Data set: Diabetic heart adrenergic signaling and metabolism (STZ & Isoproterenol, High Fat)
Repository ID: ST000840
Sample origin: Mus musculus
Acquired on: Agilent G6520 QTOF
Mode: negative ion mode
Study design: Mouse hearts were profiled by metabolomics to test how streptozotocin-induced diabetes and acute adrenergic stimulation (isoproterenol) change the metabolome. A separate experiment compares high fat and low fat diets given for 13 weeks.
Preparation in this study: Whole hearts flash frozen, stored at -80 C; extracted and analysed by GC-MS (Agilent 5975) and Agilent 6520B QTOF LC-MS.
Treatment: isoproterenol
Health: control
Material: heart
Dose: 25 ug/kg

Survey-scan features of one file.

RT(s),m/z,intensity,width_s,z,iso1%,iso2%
96,626.506,9.5e3,33,1,42,-
112,578.315,8.9e3,19,1,45,97
113,628.307,1.9e4,17,1,33,18
113,556.303,1.6e4,16,1,34,21
113,437.234,1.3e4,22,1,29,-
113,435.234,4.6e3,18,-,-,-
114,626.323,2.1e4,19,1,40,-
114,602.284,2.0e4,21,1,36,54
114,554.317,1.8e4,18,1,32,-
114,409.219,8.8e3,16,1,24,-
114,481.219,8.3e3,17,1,31,-
114,480.291,5.3e3,19,-,-,-
114,629.513,4.8e3,11,-,-,-
114,582.336,4.4e3,17,-,-,-
115,995.978,3.0e4,17,1,23,-
115,530.282,1.1e4,17,1,36,38
115,552.293,7.2e3,20,-,-,-
115,598.292,5.1e3,16,1,55,28
116,627.508,6.8e3,14,-,-,-
116,655.537,5.8e3,11,-,-,-
116,727.969,5.0e3,17,1,18,-
117,327.218,2.6e4,15,1,28,-
118,309.209,3.6e4,15,1,25,-
118,415.284,2.6e4,18,1,26,-
118,461.273,1.9e4,19,1,32,-
118,389.239,1.2e4,17,1,29,-
118,463.286,6.8e3,19,-,-,-
119,309.261,1.9e4,16,1,24,-
119,439.240,7.3e3,28,-,-,-
119,591.532,5.5e3,15,-,-,-
120,413.273,3.3e4,18,1,31,-
120,59.010,2.5e4,18,-,-,-
120,331.250,7.3e3,15,1,24,-
120,401.256,5.2e3,12,-,-,-
121,303.219,1.2e4,14,1,25,-
121,305.234,7.4e3,16,1,24,-
121,311.223,5.7e3,16,1,29,-
122,279.220,1.7e5,16,1,20,-
122,121.033,2.1e4,14,1,9,-
122,253.205,6.4e3,15,1,19,-
122,793.534,4.5e3,20,-,-,-
123,329.235,2.0e4,14,1,26,-
123,445.170,8.6e3,18,-,-,-
123,193.061,5.9e3,18,-,-,-
124,336.312,1.6e4,12,-,-,-
124,285.209,1.0e4,13,-,-,-
125,281.236,2.1e5,14,1,20,-
125,255.221,1.1e5,13,1,18,2
125,283.249,2.2e4,16,1,19,-
125,618.560,1.4e4,13,1,48,21
125,590.529,1.2e4,15,-,-,-
125,405.140,1.0e4,14,1,34,17
125,641.548,8.0e3,8,-,-,-
125,461.338,6.7e3,5,1,38,-
125,646.589,4.5e3,11,1,44,-
126,223.017,1.2e4,8,1,22,13
126,239.048,8.5e3,8,1,24,-
126,650.550,7.6e3,7,-,-,-
126,165.033,7.3e3,7,-,-,-
126,727.522,7.1e3,4,1,51,-
126,337.310,6.5e3,11,-,-,-
126,297.034,6.5e3,8,-,-,-
126,725.510,5.6e3,6,1,57,-
128,790.512,2.9e5,9,1,49,13
128,626.505,4.7e4,6,-,-,-
128,793.557,1.6e4,8,1,52,-
128,389.230,1.5e4,8,1,24,-
128,848.470,8.1e3,7,1,52,46
128,437.230,7.6e3,10,-,-,-
128,868.533,6.2e3,7,1,52,68
128,821.596,5.3e3,7,-,-,-
128,258.062,4.4e3,11,-,-,-
129,703.482,2.8e4,7,1,50,52
129,680.533,1.8e4,11,-,-,-
129,391.242,1.8e4,23,1,26,-
129,393.249,8.2e3,9,1,21,-
129,668.551,7.0e3,16,1,50,-
129,419.276,5.1e3,11,1,31,-
130,631.468,1.3e4,10,1,37,12
130,731.511,5.8e3,13,1,47,-
131,670.565,2.2e4,16,1,45,43
131,513.315,8.3e3,8,1,40,44
131,279.030,6.0e3,15,1,13,-
132,627.456,1.0e5,8,-,-,-
132,629.462,5.8e4,10,-,-,-
133,659.502,6.7e3,10,1,29,-
134,655.479,1.7e5,11,-,-,-
134,656.497,6.5e4,6,1,61,-
135,653.468,2.8e5,10,-,-,-
135,678.525,1.3e4,8,-,-,-
135,686.577,9.2e3,15,1,45,-
136,119.029,1.6e4,30,1,9,-
137,116.921,5.2e3,17,-,-,-
138,683.549,2.4e4,15,-,-,-
138,680.521,9.1e3,5,-,-,-
139,955.941,4.7e5,16,1,20,33
139,682.561,4.6e4,16,-,-,-
139,684.572,3.5e4,15,1,44,-
139,681.500,3.3e4,9,-,-,-
139,982.958,2.1e4,15,1,20,-
